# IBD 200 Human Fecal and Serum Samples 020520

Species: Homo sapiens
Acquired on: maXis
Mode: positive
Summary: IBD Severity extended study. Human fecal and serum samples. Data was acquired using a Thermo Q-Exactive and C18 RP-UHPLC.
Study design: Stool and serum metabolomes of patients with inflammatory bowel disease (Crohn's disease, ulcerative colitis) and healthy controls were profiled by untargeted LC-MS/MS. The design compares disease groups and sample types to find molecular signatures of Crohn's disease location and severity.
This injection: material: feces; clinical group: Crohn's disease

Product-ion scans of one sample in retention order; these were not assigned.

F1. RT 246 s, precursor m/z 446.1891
mz | I(rel) %
----- | -----
165.054 | 19
193.047 | 22
324.099 | 35
334.083 | 38
350.079 | 58
351.084 | 26
352.092 | 35
353.098 | 23
355.115 | 36
365.100 | 100
383.112 | 75
384.115 | 26
428.168 | 40
429.174 | 17

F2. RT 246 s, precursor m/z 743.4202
mz | I(rel) %
----- | -----
89.058 | 59
111.043 | 25
122.067 | 25
133.084 | 100
175.091 | 29
177.114 | 53
375.202 | 25
419.226 | 38
437.236 | 42
569.324 | 27
732.916 | 53
740.395 | 50
740.904 | 80
741.412 | 49

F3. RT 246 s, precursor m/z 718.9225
mz | I(rel) %
----- | -----
89.058 | 34
133.084 | 100
155.069 | 13
177.113 | 23
180.102 | 12
221.136 | 26
243.125 | 15
283.171 | 15
287.152 | 17
327.199 | 17
371.229 | 16
375.199 | 11
710.400 | 12
710.893 | 12

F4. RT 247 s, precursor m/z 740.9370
mz | I(rel) %
----- | -----
89.060 | 59
131.068 | 23
133.085 | 98
177.110 | 100
221.145 | 26
289.165 | 27
349.181 | 29
371.230 | 24
375.194 | 37
419.222 | 34
481.261 | 32
732.415 | 28
732.909 | 30
733.405 | 32

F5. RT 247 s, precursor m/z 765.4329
mz | I(rel) %
----- | -----
89.059 | 57
133.086 | 100
177.109 | 29
393.210 | 33
415.252 | 34
699.952 | 23
723.908 | 22
741.384 | 28
754.423 | 61
762.279 | 25
762.408 | 88
763.430 | 26
763.911 | 31

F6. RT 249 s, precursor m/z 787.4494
mz | I(rel) %
----- | -----
73.027 | 19
89.058 | 39
131.072 | 21
133.087 | 100
371.229 | 21
485.302 | 19
503.781 | 22
525.293 | 18
606.665 | 18
776.454 | 20
784.420 | 65
784.912 | 20
784.963 | 22
785.452 | 31

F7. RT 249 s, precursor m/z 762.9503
mz | I(rel) %
----- | -----
89.058 | 12
90.063 | 12
133.085 | 100
177.112 | 19
221.135 | 12
239.147 | 16
243.120 | 12
327.203 | 29
376.207 | 12
393.203 | 18
415.242 | 13
525.286 | 13
653.844 | 11
754.449 | 13

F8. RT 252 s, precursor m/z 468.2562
mz | I(rel) %
----- | -----
110.073 | 16
156.074 | 22
225.134 | 4
227.087 | 3
249.142 | 4
270.135 | 5
271.152 | 5
285.159 | 27
287.135 | 4
343.162 | 14
344.173 | 100
345.173 | 30
466.288 | 6

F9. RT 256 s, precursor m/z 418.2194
mz | I(rel) %
----- | -----
84.079 | 10
107.048 | 9
120.080 | 5
121.062 | 5
124.074 | 5
188.069 | 7
207.031 | 6
218.084 | 5
221.103 | 5
235.121 | 32
249.136 | 8
294.135 | 100
295.140 | 16
351.082 | 7

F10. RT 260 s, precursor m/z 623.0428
mz | I(rel) %
----- | -----
331.952 | 8
351.955 | 5
353.958 | 6
393.971 | 16
395.967 | 5
413.977 | 11
415.971 | 12
455.984 | 14
457.980 | 6
475.995 | 17
477.987 | 38
540.005 | 100
541.008 | 10
558.016 | 33

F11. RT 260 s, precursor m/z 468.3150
mz | I(rel) %
----- | -----
83.086 | 5
109.099 | 16
110.071 | 100
121.102 | 5
139.110 | 6
155.106 | 7
156.075 | 75
157.076 | 5
171.096 | 5
237.156 | 5
346.121 | 5
422.304 | 41
423.310 | 16
450.292 | 6

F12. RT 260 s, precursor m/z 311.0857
mz | I(rel) %
----- | -----
92.049 | 37
93.056 | 4
108.044 | 47
127.049 | 5
141.051 | 6
154.060 | 12
155.067 | 7
156.011 | 21
156.076 | 100
157.081 | 4
173.058 | 11
218.024 | 7
230.079 | 4
245.103 | 14

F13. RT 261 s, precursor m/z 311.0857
mz | I(rel) %
----- | -----
65.039 | 6
92.049 | 67
93.056 | 7
108.044 | 80
127.050 | 6
141.053 | 16
154.060 | 21
155.066 | 7
156.011 | 28
156.076 | 100
157.078 | 7
173.057 | 16
218.021 | 7
245.102 | 8

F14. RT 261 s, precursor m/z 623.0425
mz | I(rel) %
----- | -----
373.176 | 44
374.176 | 8
393.971 | 19
413.978 | 10
415.970 | 12
455.984 | 10
464.217 | 10
465.229 | 9
466.233 | 13
475.991 | 12
477.987 | 31
540.005 | 100
541.007 | 7
558.014 | 26

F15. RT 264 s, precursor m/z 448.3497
mz | I(rel) %
----- | -----
100.075 | 4
128.070 | 13
140.105 | 3
156.101 | 4
161.131 | 4
180.098 | 3
255.208 | 4
273.223 | 5
274.222 | 4
412.332 | 4
428.313 | 5
430.332 | 100
431.334 | 24
432.337 | 6

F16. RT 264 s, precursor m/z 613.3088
mz | I(rel) %
----- | -----
70.065 | 4
202.084 | 7
281.161 | 8
313.148 | 12
315.169 | 4
321.160 | 8
325.153 | 14
344.169 | 4
365.146 | 100
366.150 | 40
367.155 | 6
490.230 | 42
491.235 | 15
569.339 | 4

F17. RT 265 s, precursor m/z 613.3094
mz | I(rel) %
----- | -----
202.085 | 7
313.152 | 7
314.152 | 5
321.154 | 9
325.152 | 13
343.170 | 5
344.163 | 3
365.147 | 100
366.152 | 32
446.234 | 5
489.218 | 4
490.229 | 20
491.233 | 8
506.192 | 3

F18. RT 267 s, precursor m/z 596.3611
mz | I(rel) %
----- | -----
343.165 | 48
344.171 | 100
345.173 | 44
346.176 | 7
467.237 | 2
468.247 | 15
469.255 | 14
470.262 | 12
471.266 | 3
593.329 | 21
594.334 | 8

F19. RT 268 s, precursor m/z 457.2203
mz | I(rel) %
----- | -----
84.077 | 33
123.043 | 46
180.103 | 67
187.099 | 78
188.146 | 26
190.120 | 33
205.106 | 100
206.118 | 27
218.117 | 65
224.071 | 97
280.098 | 27
281.125 | 31
411.200 | 49
439.103 | 32

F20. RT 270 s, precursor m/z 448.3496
mz | I(rel) %
----- | -----
100.075 | 5
128.070 | 28
147.116 | 3
156.101 | 3
161.131 | 4
255.211 | 4
273.219 | 4
430.331 | 100
431.335 | 30
432.335 | 5

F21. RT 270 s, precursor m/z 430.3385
mz | I(rel) %
----- | -----
95.085 | 7
125.098 | 5
128.071 | 100
129.074 | 10
159.115 | 6
161.130 | 12
196.132 | 7
255.209 | 12
270.106 | 6
273.223 | 19
343.169 | 6
412.321 | 9

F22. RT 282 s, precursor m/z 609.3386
mz | I(rel) %
----- | -----
180.101 | 100
181.105 | 13
182.081 | 5
202.083 | 5
287.135 | 8
301.156 | 8
303.166 | 51
304.171 | 29
307.138 | 5
317.151 | 6
389.056 | 5
484.243 | 14
485.254 | 14
607.313 | 8

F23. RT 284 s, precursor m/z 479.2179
mz | I(rel) %
----- | -----
91.053 | 7
117.069 | 12
167.084 | 6
182.096 | 9
206.074 | 4
210.092 | 12
211.111 | 25
224.084 | 10
226.080 | 4
238.121 | 100
239.125 | 18
250.124 | 5
268.134 | 39
269.137 | 13

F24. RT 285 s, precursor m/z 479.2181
mz | I(rel) %
----- | -----
117.069 | 5
182.097 | 14
210.092 | 12
211.111 | 18
224.080 | 9
238.122 | 99
239.124 | 22
250.123 | 5
268.132 | 69
269.135 | 10
380.331 | 100
381.335 | 31
398.341 | 32
399.343 | 10

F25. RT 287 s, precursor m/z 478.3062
mz | I(rel) %
----- | -----
182.097 | 6
210.092 | 5
211.113 | 10
212.107 | 7
224.082 | 10
238.122 | 71
239.123 | 8
268.133 | 63
269.135 | 11
380.329 | 100
381.333 | 30
398.340 | 35
399.347 | 9
432.162 | 4

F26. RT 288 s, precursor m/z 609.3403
mz | I(rel) %
----- | -----
80.055 | 9
87.044 | 8
89.058 | 19
102.066 | 11
124.077 | 14
133.083 | 20
146.094 | 9
166.087 | 7
180.101 | 100
181.104 | 9
287.140 | 10
303.168 | 37
304.172 | 7
484.239 | 14

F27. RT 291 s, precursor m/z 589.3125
mz | I(rel) %
----- | -----
80.054 | 16
89.060 | 39
102.067 | 27
124.080 | 19
133.085 | 43
144.076 | 17
177.112 | 20
348.208 | 19
406.212 | 16
421.236 | 20
464.217 | 98
465.225 | 100
466.227 | 46
467.238 | 17

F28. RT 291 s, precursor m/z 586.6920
mz | I(rel) %
----- | -----
73.028 | 13
80.055 | 14
89.060 | 47
102.066 | 39
124.080 | 45
133.085 | 62
144.076 | 18
146.093 | 20
166.088 | 21
177.112 | 40
188.103 | 14
464.218 | 100
465.223 | 78
466.230 | 24

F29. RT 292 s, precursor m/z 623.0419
mz | I(rel) %
----- | -----
73.028 | 12
89.059 | 20
102.067 | 13
124.080 | 13
133.086 | 27
177.112 | 13
393.969 | 14
415.973 | 17
455.985 | 15
475.992 | 22
477.990 | 34
540.006 | 100
541.009 | 15
558.016 | 34

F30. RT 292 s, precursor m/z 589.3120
mz | I(rel) %
----- | -----
89.060 | 20
102.067 | 14
124.079 | 11
133.085 | 24
343.165 | 12
348.207 | 25
392.197 | 15
406.214 | 17
421.235 | 25
464.217 | 100
465.225 | 97
466.232 | 53
467.232 | 13
589.303 | 24

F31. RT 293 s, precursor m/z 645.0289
mz | I(rel) %
----- | -----
80.055 | 19
89.059 | 51
102.067 | 41
124.080 | 43
133.085 | 100
134.089 | 14
144.076 | 41
146.093 | 25
166.088 | 35
177.113 | 82
188.101 | 27
199.124 | 26
210.118 | 18
254.143 | 18

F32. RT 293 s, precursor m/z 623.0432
mz | I(rel) %
----- | -----
89.060 | 15
124.079 | 9
133.085 | 12
331.956 | 11
351.958 | 7
393.970 | 30
413.975 | 14
415.973 | 11
455.986 | 20
475.994 | 23
477.989 | 30
540.006 | 100
541.007 | 10
558.017 | 30

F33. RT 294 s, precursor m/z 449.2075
mz | I(rel) %
----- | -----
91.054 | 6
182.096 | 22
196.084 | 4
210.091 | 15
211.098 | 6
238.123 | 100
239.126 | 15
267.122 | 6
312.036 | 4
377.149 | 4
435.935 | 4

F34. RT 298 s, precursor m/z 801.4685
mz | I(rel) %
----- | -----
148.113 | 9
180.102 | 10
192.106 | 7
209.126 | 16
291.171 | 17
303.169 | 93
304.172 | 16
374.210 | 11
387.219 | 14
499.292 | 22
511.291 | 100
512.296 | 13
513.300 | 7
676.369 | 7

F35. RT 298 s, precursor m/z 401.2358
mz | I(rel) %
----- | -----
124.075 | 10
148.111 | 27
166.085 | 83
180.100 | 100
181.103 | 9
232.143 | 10
254.152 | 32
276.145 | 23
303.171 | 26
314.188 | 7
329.184 | 8
374.204 | 25
387.213 | 46
388.220 | 13

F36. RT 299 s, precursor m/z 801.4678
mz | I(rel) %
----- | -----
180.101 | 26
209.127 | 11
291.172 | 15
303.172 | 100
304.175 | 13
374.210 | 28
375.201 | 12
387.215 | 14
499.293 | 42
511.291 | 82
512.291 | 32
513.292 | 13
676.373 | 19
677.378 | 10

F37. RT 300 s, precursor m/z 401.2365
mz | I(rel) %
----- | -----
124.076 | 9
148.112 | 11
166.085 | 74
168.101 | 6
180.100 | 100
181.103 | 16
192.101 | 6
254.151 | 17
257.131 | 6
276.145 | 36
303.166 | 23
374.206 | 18
387.215 | 46
388.217 | 13

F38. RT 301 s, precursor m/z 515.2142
mz | I(rel) %
----- | -----
108.082 | 3
142.938 | 100
144.934 | 3
181.086 | 4
209.080 | 4
255.150 | 3
388.221 | 4
395.253 | 28
396.257 | 9
417.239 | 10
512.285 | 4

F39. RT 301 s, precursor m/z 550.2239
mz | I(rel) %
----- | -----
411.219 | 46
412.223 | 8
429.231 | 34
430.230 | 12
447.240 | 66
448.247 | 38
496.343 | 13
509.187 | 40
510.184 | 11
527.201 | 100
528.200 | 41
529.190 | 7
545.205 | 22
546.215 | 14

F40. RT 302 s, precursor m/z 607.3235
mz | I(rel) %
----- | -----
148.074 | 31
166.086 | 100
167.088 | 11
168.104 | 6
180.102 | 12
273.161 | 24
274.162 | 5
289.154 | 5
291.172 | 17
299.137 | 7
301.154 | 7
305.149 | 3
361.166 | 3
482.228 | 5

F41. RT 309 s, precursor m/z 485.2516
mz | I(rel) %
----- | -----
187.099 | 48
188.141 | 48
192.082 | 44
204.101 | 81
218.117 | 32
219.087 | 95
219.126 | 76
224.071 | 99
233.141 | 50
236.093 | 33
246.146 | 95
250.103 | 32
411.204 | 100
457.213 | 86

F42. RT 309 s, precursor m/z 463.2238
mz | I(rel) %
----- | -----
127.038 | 5
196.111 | 17
208.045 | 5
252.138 | 100
253.139 | 24
463.217 | 9

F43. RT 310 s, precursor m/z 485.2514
mz | I(rel) %
----- | -----
123.043 | 42
126.053 | 36
188.143 | 37
192.079 | 46
204.100 | 35
219.089 | 99
219.125 | 100
224.070 | 32
246.147 | 37
249.137 | 61
265.129 | 29
275.154 | 30
411.206 | 58
457.215 | 76

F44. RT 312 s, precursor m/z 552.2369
mz | I(rel) %
----- | -----
357.280 | 12
395.227 | 77
396.225 | 19
413.237 | 100
414.241 | 16
431.248 | 27
449.258 | 17
493.195 | 58
494.197 | 10
511.205 | 58
512.206 | 24
513.205 | 9
529.210 | 54
530.212 | 14

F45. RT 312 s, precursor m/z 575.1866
mz | I(rel) %
----- | -----
99.043 | 5
142.938 | 14
164.920 | 100
180.101 | 10
303.164 | 5
517.219 | 13
539.207 | 12
551.186 | 7

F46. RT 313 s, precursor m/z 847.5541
mz | I(rel) %
----- | -----
215.180 | 2
263.195 | 2
321.255 | 3
339.269 | 11
340.272 | 2
357.278 | 100
358.281 | 32
359.284 | 4
375.288 | 7

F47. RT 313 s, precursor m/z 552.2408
mz | I(rel) %
----- | -----
357.279 | 9
395.225 | 65
396.227 | 15
413.236 | 100
414.240 | 19
431.246 | 34
432.254 | 10
449.254 | 15
493.193 | 43
494.196 | 9
511.203 | 56
512.206 | 14
529.214 | 40
530.219 | 17

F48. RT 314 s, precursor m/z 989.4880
mz | I(rel) %
----- | -----
142.936 | 5
357.284 | 6
358.285 | 3
397.272 | 9
398.278 | 5
495.239 | 6
496.239 | 6
517.220 | 100
518.222 | 31
519.219 | 11
520.224 | 4
535.230 | 8
887.503 | 4
891.501 | 4

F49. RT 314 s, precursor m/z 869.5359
mz | I(rel) %
----- | -----
120.958 | 2
379.260 | 4
397.272 | 100
398.274 | 24
399.277 | 5
415.297 | 2
495.239 | 12
496.243 | 2

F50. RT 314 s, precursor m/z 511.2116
mz | I(rel) %
----- | -----
119.089 | 6
121.098 | 9
161.127 | 7
181.121 | 6
209.072 | 9
395.225 | 56
399.110 | 8
413.238 | 100
414.240 | 23
431.243 | 39
449.257 | 15
493.188 | 19
494.208 | 8
511.205 | 16

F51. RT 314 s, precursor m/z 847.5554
mz | I(rel) %
----- | -----
135.116 | 3
195.137 | 2
235.169 | 2
243.208 | 3
247.167 | 3
261.180 | 3
311.276 | 2
321.258 | 3
339.265 | 16
340.271 | 2
357.279 | 100
358.281 | 32
359.285 | 4
375.282 | 2

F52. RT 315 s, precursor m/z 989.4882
mz | I(rel) %
----- | -----
142.937 | 4
357.277 | 10
358.280 | 6
397.270 | 7
398.274 | 11
495.251 | 4
497.246 | 2
517.220 | 100
518.222 | 26
519.214 | 6
520.233 | 3
530.210 | 3
535.230 | 5
887.491 | 3

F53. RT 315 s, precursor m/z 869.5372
mz | I(rel) %
----- | -----
243.181 | 3
357.278 | 19
358.279 | 3
379.261 | 8
397.272 | 100
398.273 | 28
399.278 | 3
427.065 | 3
495.241 | 16
496.250 | 3

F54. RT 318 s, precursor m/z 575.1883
mz | I(rel) %
----- | -----
142.939 | 16
164.920 | 100
397.267 | 7
515.170 | 6
517.223 | 13
551.188 | 6
572.242 | 5

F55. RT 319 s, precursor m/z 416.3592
mz | I(rel) %
----- | -----
93.068 | 17
107.086 | 23
109.101 | 40
119.084 | 32
133.101 | 28
135.115 | 24
145.102 | 48
148.117 | 29
161.133 | 100
177.173 | 17
255.211 | 66
273.221 | 61
274.222 | 44
398.346 | 58

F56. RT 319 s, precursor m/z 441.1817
mz | I(rel) %
----- | -----
67.053 | 3
107.086 | 3
117.070 | 8
131.084 | 4
147.080 | 3
196.112 | 31
224.106 | 9
252.137 | 100
253.140 | 15
254.136 | 3
347.691 | 3
385.307 | 3

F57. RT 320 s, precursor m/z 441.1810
mz | I(rel) %
----- | -----
113.057 | 6
131.085 | 6
177.089 | 6
195.118 | 6
196.111 | 20
224.110 | 5
252.138 | 100
253.141 | 26
293.134 | 6

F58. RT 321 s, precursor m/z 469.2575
mz | I(rel) %
----- | -----
121.064 | 28
126.053 | 30
151.074 | 32
187.097 | 100
188.141 | 45
208.076 | 88
209.076 | 43
218.116 | 39
219.126 | 35
233.138 | 91
246.149 | 49
395.215 | 38
423.203 | 27
441.214 | 36

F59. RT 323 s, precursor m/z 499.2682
mz | I(rel) %
----- | -----
126.056 | 26
137.058 | 57
155.091 | 25
160.111 | 24
187.097 | 76
193.081 | 24
204.098 | 41
218.114 | 25
233.144 | 57
238.085 | 80
246.148 | 100
425.219 | 31
453.221 | 23
471.227 | 83

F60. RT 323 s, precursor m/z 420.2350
mz | I(rel) %
----- | -----
80.947 | 4
130.065 | 25
164.073 | 5
166.085 | 37
180.104 | 9
221.109 | 5
249.137 | 4
277.135 | 4
278.134 | 3
280.125 | 4
281.133 | 3
295.144 | 100
296.147 | 23

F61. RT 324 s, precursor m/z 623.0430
mz | I(rel) %
----- | -----
269.937 | 5
331.954 | 9
351.961 | 6
393.971 | 10
413.975 | 9
415.973 | 11
455.986 | 11
475.993 | 19
477.989 | 32
540.007 | 100
541.010 | 7
558.017 | 19

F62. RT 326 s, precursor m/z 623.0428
mz | I(rel) %
----- | -----
289.941 | 6
331.952 | 5
351.959 | 5
393.971 | 16
413.980 | 16
415.972 | 14
455.986 | 16
457.985 | 5
475.994 | 19
477.990 | 35
478.982 | 6
540.006 | 100
541.011 | 13
558.015 | 32

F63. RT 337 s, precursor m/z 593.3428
mz | I(rel) %
----- | -----
164.066 | 4
180.005 | 3
180.102 | 100
181.105 | 10
232.100 | 3
295.155 | 3
303.170 | 54
304.172 | 15
343.163 | 22
344.169 | 10
361.164 | 3
468.242 | 14
469.249 | 6

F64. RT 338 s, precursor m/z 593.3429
mz | I(rel) %
----- | -----
124.076 | 9
180.101 | 100
181.105 | 12
303.169 | 48
304.173 | 10
343.164 | 10
344.174 | 9
345.174 | 3
468.246 | 9
469.255 | 3
470.260 | 3

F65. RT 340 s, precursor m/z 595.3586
mz | I(rel) %
----- | -----
124.075 | 5
180.101 | 100
181.105 | 13
303.169 | 37
304.174 | 6
305.185 | 3
343.165 | 4
344.170 | 4
345.180 | 2
468.248 | 3
470.265 | 4

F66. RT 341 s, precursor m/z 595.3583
mz | I(rel) %
----- | -----
124.075 | 4
180.101 | 100
181.104 | 12
303.169 | 38
304.173 | 7
343.164 | 6
344.172 | 3
345.180 | 3
468.249 | 2
470.264 | 3

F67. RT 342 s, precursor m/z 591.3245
mz | I(rel) %
----- | -----
124.075 | 7
180.101 | 100
181.104 | 7
303.169 | 71
304.173 | 11
343.164 | 10
344.172 | 7
468.249 | 12
469.251 | 3

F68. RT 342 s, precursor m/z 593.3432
mz | I(rel) %
----- | -----
124.075 | 7
180.101 | 100
181.104 | 11
303.170 | 53
304.173 | 11
343.165 | 11
344.171 | 7
468.248 | 7

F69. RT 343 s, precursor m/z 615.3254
mz | I(rel) %
----- | -----
146.057 | 8
180.102 | 3
190.085 | 3
202.083 | 39
203.090 | 4
281.162 | 4
313.151 | 100
314.155 | 20
315.162 | 5
325.151 | 48
326.154 | 11
367.157 | 3
490.228 | 12
491.234 | 4

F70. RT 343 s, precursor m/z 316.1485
mz | I(rel) %
----- | -----
124.076 | 14
134.098 | 4
136.111 | 5
138.092 | 4
160.038 | 4
178.056 | 7
180.101 | 100
181.105 | 11
204.033 | 24
222.043 | 26
224.060 | 7
240.051 | 10
241.053 | 4
314.345 | 4

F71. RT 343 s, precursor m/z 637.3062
mz | I(rel) %
----- | -----
224.066 | 40
313.151 | 27
335.134 | 100
336.135 | 25
347.134 | 63
348.135 | 6
365.123 | 5
387.133 | 14
388.135 | 7
389.145 | 7
512.209 | 14
617.295 | 13
637.297 | 40

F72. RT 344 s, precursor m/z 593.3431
mz | I(rel) %
----- | -----
124.075 | 7
180.101 | 100
181.104 | 11
303.169 | 54
304.172 | 11
343.165 | 10
344.171 | 8
468.248 | 8
469.250 | 2

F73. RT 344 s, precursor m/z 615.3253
mz | I(rel) %
----- | -----
146.057 | 8
180.103 | 2
190.082 | 5
202.083 | 59
203.085 | 6
281.166 | 2
313.152 | 100
314.156 | 22
315.159 | 9
325.151 | 77
326.154 | 11
327.163 | 2
367.164 | 7
490.228 | 11

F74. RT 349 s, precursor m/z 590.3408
mz | I(rel) %
----- | -----
177.128 | 4
180.101 | 100
181.105 | 4
200.956 | 2
283.116 | 3
301.151 | 5
303.127 | 3
303.169 | 48
304.172 | 8
343.165 | 12
344.172 | 8
345.164 | 2
467.239 | 3
468.250 | 12

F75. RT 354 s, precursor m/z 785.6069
mz | I(rel) %
----- | -----
135.116 | 2
321.256 | 2
339.268 | 15
340.271 | 5
357.278 | 100
358.282 | 29
359.284 | 4
375.288 | 12
376.291 | 3

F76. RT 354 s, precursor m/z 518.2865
mz | I(rel) %
----- | -----
253.157 | 5
395.226 | 34
413.235 | 68
414.234 | 8
415.245 | 8
431.248 | 100
432.251 | 27
433.252 | 10
435.237 | 5
449.257 | 52
450.262 | 20
467.269 | 33
468.274 | 12
495.258 | 7

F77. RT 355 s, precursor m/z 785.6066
mz | I(rel) %
----- | -----
135.116 | 3
175.154 | 2
221.150 | 3
309.257 | 3
339.269 | 18
340.269 | 2
355.263 | 3
357.278 | 100
358.281 | 25
359.280 | 3
373.272 | 5
375.289 | 16
376.298 | 3
391.277 | 3

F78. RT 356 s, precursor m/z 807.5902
mz | I(rel) %
----- | -----
123.040 | 3
369.117 | 2
413.112 | 3
413.266 | 32
414.270 | 11
415.281 | 100
416.288 | 25
417.293 | 5

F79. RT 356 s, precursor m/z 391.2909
mz | I(rel) %
----- | -----
107.086 | 19
119.084 | 25
131.084 | 21
145.100 | 100
149.131 | 45
159.116 | 26
199.147 | 39
201.163 | 29
213.164 | 27
215.178 | 18
309.256 | 71
310.258 | 22
337.250 | 18
355.262 | 43

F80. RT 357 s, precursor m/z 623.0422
mz | I(rel) %
----- | -----
331.955 | 6
393.972 | 20
413.978 | 11
415.972 | 16
455.990 | 12
475.993 | 13
477.990 | 29
540.006 | 100
541.004 | 10
558.015 | 22

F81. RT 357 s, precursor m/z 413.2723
mz | I(rel) %
----- | -----
107.086 | 6
109.100 | 5
121.062 | 5
121.104 | 4
133.099 | 5
135.117 | 11
159.115 | 6
161.129 | 5
175.153 | 5
239.181 | 5
357.277 | 6
413.267 | 100

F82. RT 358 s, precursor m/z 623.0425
mz | I(rel) %
----- | -----
289.944 | 9
331.954 | 8
351.958 | 6
393.971 | 14
413.973 | 10
415.971 | 12
455.351 | 6
455.986 | 19
456.354 | 6
475.994 | 23
477.990 | 35
540.006 | 100
541.011 | 11
558.015 | 30

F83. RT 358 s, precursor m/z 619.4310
mz | I(rel) %
----- | -----
331.955 | 10
393.971 | 16
413.974 | 9
415.976 | 12
437.341 | 15
438.345 | 8
455.353 | 28
455.990 | 15
457.993 | 6
475.991 | 12
477.989 | 37
540.008 | 100
541.012 | 6
558.016 | 28

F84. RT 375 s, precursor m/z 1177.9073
mz | I(rel) %
----- | -----
339.269 | 2
357.279 | 79
358.282 | 19
359.286 | 3
375.290 | 40
376.293 | 10
393.300 | 7
767.584 | 11
768.588 | 5
785.594 | 100
786.597 | 52
787.601 | 15
788.604 | 3

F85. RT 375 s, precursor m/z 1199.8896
mz | I(rel) %
----- | -----
415.282 | 83
416.286 | 21
417.289 | 3
433.293 | 6
807.577 | 100
808.580 | 53
809.583 | 14
810.585 | 2

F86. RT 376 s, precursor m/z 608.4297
mz | I(rel) %
----- | -----
339.269 | 3
357.278 | 100
358.282 | 25
359.285 | 6
403.266 | 7
403.770 | 3
412.274 | 11
412.776 | 3
421.277 | 4
431.245 | 4
449.256 | 7
467.275 | 3
599.413 | 5
599.916 | 4

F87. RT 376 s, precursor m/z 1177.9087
mz | I(rel) %
----- | -----
339.268 | 2
357.279 | 68
358.282 | 17
359.286 | 2
375.289 | 36
376.293 | 9
393.299 | 6
767.583 | 10
768.587 | 5
785.594 | 100
786.597 | 53
787.601 | 14
788.603 | 2

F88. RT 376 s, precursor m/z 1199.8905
mz | I(rel) %
----- | -----
415.282 | 73
416.286 | 18
417.289 | 3
433.292 | 7
807.576 | 100
808.579 | 51
809.583 | 15
810.585 | 3

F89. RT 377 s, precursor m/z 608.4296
mz | I(rel) %
----- | -----
195.135 | 2
357.278 | 100
358.282 | 25
359.284 | 6
403.266 | 2
404.260 | 3
412.277 | 9
412.775 | 6
413.277 | 2
421.278 | 3
431.246 | 5
449.262 | 8
590.911 | 4
599.408 | 4

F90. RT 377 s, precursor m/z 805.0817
mz | I(rel) %
----- | -----
357.278 | 2
415.282 | 100
416.285 | 20
417.286 | 2
433.293 | 8
608.420 | 8
608.921 | 5
609.423 | 2

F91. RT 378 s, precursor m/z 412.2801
mz | I(rel) %
----- | -----
161.133 | 5
175.146 | 5
187.147 | 5
189.165 | 5
195.136 | 4
221.154 | 9
229.197 | 7
243.212 | 8
261.184 | 5
275.201 | 7
339.271 | 7
357.279 | 100
358.282 | 25
397.306 | 5
